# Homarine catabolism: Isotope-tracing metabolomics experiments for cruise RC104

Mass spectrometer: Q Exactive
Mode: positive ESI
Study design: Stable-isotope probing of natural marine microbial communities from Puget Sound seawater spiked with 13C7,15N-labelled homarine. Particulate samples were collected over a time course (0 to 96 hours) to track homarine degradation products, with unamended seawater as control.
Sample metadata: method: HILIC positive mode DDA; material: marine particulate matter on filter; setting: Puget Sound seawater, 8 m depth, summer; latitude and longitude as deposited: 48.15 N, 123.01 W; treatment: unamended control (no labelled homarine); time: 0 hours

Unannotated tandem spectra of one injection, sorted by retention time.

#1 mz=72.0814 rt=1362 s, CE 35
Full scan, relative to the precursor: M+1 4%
55.0550 / 15; 56.0502 / 1; 57.0581 / 5; 72.0814 / 100

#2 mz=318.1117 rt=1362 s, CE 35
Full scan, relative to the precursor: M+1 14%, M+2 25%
201.0066 / 8; 219.0173 / 8; 230.0331 / 13; 248.0435 / 42; 254.0329 / 23; 268.0492 / 7; 270.0641 / 19; 272.0435 / 12; 272.0797 / 17; 288.0747 / 13; 290.0904 / 69; 295.0957 / 67; 313.1064 / 100; 318.1110 / 11

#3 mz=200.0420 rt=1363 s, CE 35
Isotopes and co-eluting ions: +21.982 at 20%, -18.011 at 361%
132.9657 / 18; 134.9988 / 16; 135.9917 / 22; 135.9997 / 44; 150.9768 / 32; 152.9738 / 15; 153.0094 / 14; 154.0101 / 59; 159.0157 / 51; 168.9870 / 15; 176.9511 / 15; 176.9796 / 25; 177.0261 / 100; 194.9869 / 39

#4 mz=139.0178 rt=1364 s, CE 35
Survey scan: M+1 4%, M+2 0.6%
50.0739 / 7; 56.9655 / 100; 57.8940 / 8; 77.0766 / 8; 80.0553 / 8; 97.9918 / 24; 116.0023 / 32; 134.0126 / 32

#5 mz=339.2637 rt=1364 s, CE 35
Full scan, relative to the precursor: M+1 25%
161.0963 / 37; 217.1588 / 20; 219.8713 / 47; 220.1332 / 28; 234.1853 / 53; 266.9575 / 100; 276.1960 / 99; 282.9348 / 39; 289.9403 / 42; 304.9161 / 19; 312.8873 / 23; 312.9078 / 47; 312.9403 / 26; 330.8963 / 22

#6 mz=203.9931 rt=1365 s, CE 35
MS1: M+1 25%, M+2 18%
51.0134 / 3; 125.1637 / 3; 136.9498 / 4; 136.9878 / 6; 145.0059 / 3; 154.9980 / 100; 160.0128 / 3; 173.0088 / 29; 178.0140 / 60; 180.9090 / 13; 180.9921 / 6; 198.9193 / 6; 198.9907 / 4; 199.0017 / 3

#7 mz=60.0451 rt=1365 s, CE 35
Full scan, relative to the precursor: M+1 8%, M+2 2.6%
60.0451 / 100; 60.0815 / 1

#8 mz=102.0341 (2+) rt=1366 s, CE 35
56.9655 / 34; 58.0658 / 8; 59.0611 / 7; 60.9584 / 100; 67.5105 / 11; 74.0606 / 18; 74.0971 / 15; 76.5156 / 8; 78.9976 / 8; 79.0184 / 54; 88.0237 / 28; 90.5263 / 8; 97.0080 / 91; 120.0237 / 26

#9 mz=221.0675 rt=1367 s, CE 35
59.9850 / 4; 156.9807 / 15; 162.0992 / 10; 174.9845 / 15; 174.9921 / 20; 192.9891 / 5; 194.9402 / 100; 197.9737 / 13; 197.9998 / 6; 206.1228 / 3; 212.9508 / 22

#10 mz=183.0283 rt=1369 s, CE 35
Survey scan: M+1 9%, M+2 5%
118.9861 / 3; 134.9987 / 3; 135.9917 / 2; 135.9998 / 4; 136.9963 / 79; 153.0093 / 3; 154.0103 / 4; 155.0067 / 100; 160.0122 / 29; 177.0262 / 2; 178.0228 / 47; 183.0281 / 2

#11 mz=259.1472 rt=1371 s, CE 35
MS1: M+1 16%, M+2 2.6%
158.9182 / 18; 173.9929 / 18; 192.0035 / 20; 209.9677 / 55; 212.9613 / 24; 212.9760 / 85; 212.9886 / 100; 217.1681 / 56; 217.1808 / 33; 230.9324 / 25; 230.9436 / 22; 235.9921 / 62; 236.0047 / 58; 253.9791 / 29

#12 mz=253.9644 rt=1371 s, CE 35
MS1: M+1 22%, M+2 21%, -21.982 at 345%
69.8915 / 3; 76.9051 / 3; 127.1682 / 4; 188.1991 / 3; 207.1655 / 3; 210.2671 / 3; 212.9383 / 95; 219.1074 / 13; 230.9487 / 100; 248.9465 / 38; 253.9647 / 10

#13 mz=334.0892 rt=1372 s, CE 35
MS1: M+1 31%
132.1420 / 5; 224.7669 / 4; 237.7476 / 4; 286.0416 / 12; 288.0574 / 100; 304.0535 / 6; 306.0680 / 64; 310.9157 / 5; 311.0731 / 9

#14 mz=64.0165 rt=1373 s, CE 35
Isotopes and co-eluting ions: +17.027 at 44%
54.2469 / 88; 61.6429 / 73; 62.1247 / 93; 64.0189 / 100

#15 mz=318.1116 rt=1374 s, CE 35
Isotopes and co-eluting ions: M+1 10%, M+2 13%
201.0066 / 6; 219.0168 / 8; 230.0330 / 14; 248.0436 / 43; 254.0331 / 18; 268.0486 / 9; 270.0642 / 19; 272.0437 / 14; 272.0797 / 19; 288.0745 / 14; 290.0904 / 68; 295.0958 / 67; 313.1063 / 100; 318.1122 / 7

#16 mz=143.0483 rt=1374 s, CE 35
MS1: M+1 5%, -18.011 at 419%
97.0081 / 32; 102.0222 / 10; 110.0939 / 5; 117.0510 / 6; 118.0350 / 12; 118.9258 / 5; 119.9877 / 8; 120.0238 / 100; 128.9516 / 5; 135.0612 / 7; 136.0455 / 13; 137.9978 / 20; 138.0342 / 15; 138.0430 / 7

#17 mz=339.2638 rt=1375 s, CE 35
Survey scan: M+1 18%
161.0960 / 27; 203.1062 / 24; 234.1849 / 31; 248.9467 / 41; 266.9571 / 100; 267.9585 / 23; 276.1960 / 72; 282.9347 / 66; 286.9062 / 46; 289.9396 / 32; 304.9167 / 60; 312.8870 / 27; 312.9074 / 69; 330.8972 / 24

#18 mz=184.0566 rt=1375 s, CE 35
117.0510 / 47; 118.0351 / 40; 135.0615 / 43; 136.0455 / 36; 136.9964 / 42; 137.9973 / 100; 143.0301 / 23; 155.0069 / 41; 156.0078 / 98; 161.0134 / 32; 161.0407 / 80; 161.0590 / 17; 179.0238 / 61; 179.0511 / 28

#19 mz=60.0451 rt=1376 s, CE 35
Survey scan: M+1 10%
60.0451 / 100; 60.0815 / 1

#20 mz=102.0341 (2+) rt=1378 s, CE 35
56.9655 / 30; 58.0659 / 10; 60.9584 / 93; 67.5105 / 13; 70.0133 / 7; 74.0607 / 15; 74.0971 / 17; 76.5158 / 9; 78.9977 / 9; 79.0184 / 34; 88.0237 / 23; 97.0080 / 100; 120.0238 / 19; 120.0326 / 9

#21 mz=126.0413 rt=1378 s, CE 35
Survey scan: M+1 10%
62.9147 / 9; 84.9602 / 16; 85.0512 / 20; 100.0247 / 10; 101.0254 / 77; 102.0222 / 100; 103.0193 / 16; 103.0257 / 75; 119.0357 / 51; 120.0144 / 11; 120.0327 / 83; 121.0151 / 64; 121.0309 / 14; 121.0358 / 68

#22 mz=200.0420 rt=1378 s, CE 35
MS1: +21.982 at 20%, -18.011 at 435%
132.9659 / 19; 134.9988 / 14; 135.9917 / 17; 135.9997 / 54; 150.9763 / 46; 152.9738 / 17; 153.0090 / 15; 154.0102 / 47; 159.0086 / 12; 159.0157 / 51; 176.0254 / 11; 176.9800 / 16; 177.0264 / 100; 194.9868 / 47

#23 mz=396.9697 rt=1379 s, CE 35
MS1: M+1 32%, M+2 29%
72.8788 / 31; 90.0835 / 25; 115.9155 / 26; 155.0702 / 92; 192.9895 / 95; 196.9760 / 30; 211.0000 / 100; 216.0050 / 86; 226.2795 / 26; 234.0154 / 41; 303.9868 / 30; 326.8854 / 59; 370.8970 / 64

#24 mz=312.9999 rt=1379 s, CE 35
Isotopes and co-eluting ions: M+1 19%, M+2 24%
91.0548 / 25; 134.9991 / 46; 153.0096 / 46; 154.1107 / 12; 158.0149 / 70; 176.0252 / 100; 181.0310 / 28; 199.0413 / 37; 213.8548 / 13; 271.9299 / 21; 286.9059 / 52; 289.9410 / 25; 304.9168 / 47; 307.9377 / 15

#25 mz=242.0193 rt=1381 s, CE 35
150.9764 / 8; 151.9772 / 18; 194.9871 / 23; 195.9876 / 100; 210.9643 / 7; 212.9977 / 25; 213.9891 / 19; 213.9987 / 93; 216.9691 / 7; 218.9663 / 46; 219.0039 / 53; 219.0308 / 7; 236.9675 / 13; 237.0149 / 50

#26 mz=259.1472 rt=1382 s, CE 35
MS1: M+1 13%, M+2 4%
76.0755 / 15; 152.0567 / 12; 194.9779 / 14; 209.9676 / 47; 212.9611 / 17; 212.9760 / 51; 212.9885 / 92; 214.2569 / 53; 214.2701 / 100; 230.9324 / 15; 230.9631 / 13; 230.9987 / 15; 235.9920 / 32; 236.0045 / 43

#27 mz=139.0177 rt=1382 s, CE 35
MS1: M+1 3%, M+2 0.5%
56.9656 / 100; 66.9294 / 11; 91.0773 / 12; 96.9576 / 10; 97.9917 / 26; 116.0022 / 41; 134.0126 / 28

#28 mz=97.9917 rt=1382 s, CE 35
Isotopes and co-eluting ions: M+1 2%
56.9656 / 100

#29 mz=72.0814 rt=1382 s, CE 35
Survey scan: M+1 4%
55.0550 / 19; 56.0503 / 1; 57.0581 / 6; 72.0815 / 100

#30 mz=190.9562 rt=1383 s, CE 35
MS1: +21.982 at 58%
50.9264 / 2; 64.0008 / 2; 147.9717 / 2; 190.9563 / 100
